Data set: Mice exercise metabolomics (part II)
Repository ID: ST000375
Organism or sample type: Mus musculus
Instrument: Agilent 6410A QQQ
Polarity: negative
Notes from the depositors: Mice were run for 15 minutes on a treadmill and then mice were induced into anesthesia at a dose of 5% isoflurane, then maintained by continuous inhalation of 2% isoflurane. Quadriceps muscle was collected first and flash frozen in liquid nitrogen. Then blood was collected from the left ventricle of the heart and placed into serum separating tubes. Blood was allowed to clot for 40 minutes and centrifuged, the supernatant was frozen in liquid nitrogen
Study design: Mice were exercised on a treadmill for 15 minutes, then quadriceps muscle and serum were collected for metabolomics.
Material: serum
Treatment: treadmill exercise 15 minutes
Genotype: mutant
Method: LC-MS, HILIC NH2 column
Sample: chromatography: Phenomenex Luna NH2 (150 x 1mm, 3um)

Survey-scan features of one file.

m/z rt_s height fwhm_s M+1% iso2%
207.079 1469 6.4e3 6 17 -
312.914 1469 4.5e3 32 - -
207.074 1473 6.4e3 6 - -
286.916 1475 1.0e4 8 - -
175.052 1477 1.2e4 17 - -
154.955 1477 1.1e4 13 - -
312.916 1480 4.2e3 5 - -
232.934 1481 1.9e4 6 - -
258.930 1481 8.2e3 6 - -
232.929 1486 1.9e4 53 - -
258.925 1487 8.0e3 5 - -
286.917 1488 1.1e4 30 - -
172.962 1495 2.2e4 20 - -
208.941 1500 1.3e4 23 - -
288.915 1511 4.9e3 27 - -
175.046 1515 1.1e4 26 - -
210.934 1516 5.7e3 22 - -
136.942 1518 4.0e3 44 - -
154.952 1519 1.2e4 48 - -
258.927 1519 7.6e3 14 - -
286.915 1520 1.1e4 26 - -
288.916 1523 4.9e3 25 - -
247.047 1524 3.9e3 45 - -
172.961 1527 2.2e4 26 - -
258.924 1527 8.0e3 26 22 -
207.071 1527 7.4e3 22 - -
207.075 1528 6.5e3 43 - -
172.963 1543 2.2e4 15 - -
175.048 1544 1.1e4 28 - -
288.914 1547 5.6e3 19 - -
232.930 1548 2.0e4 20 - -
207.075 1553 7.2e3 26 13 -
286.917 1554 1.0e4 18 - -
208.939 1557 1.3e4 53 - -
210.937 1557 6.5e3 25 - -
336.903 1558 7.4e3 132 - -
172.962 1560 2.4e4 12 - -
154.952 1560 1.3e4 26 - -
286.918 1563 1.0e4 11 - -
312.912 1563 5.0e3 81 - -
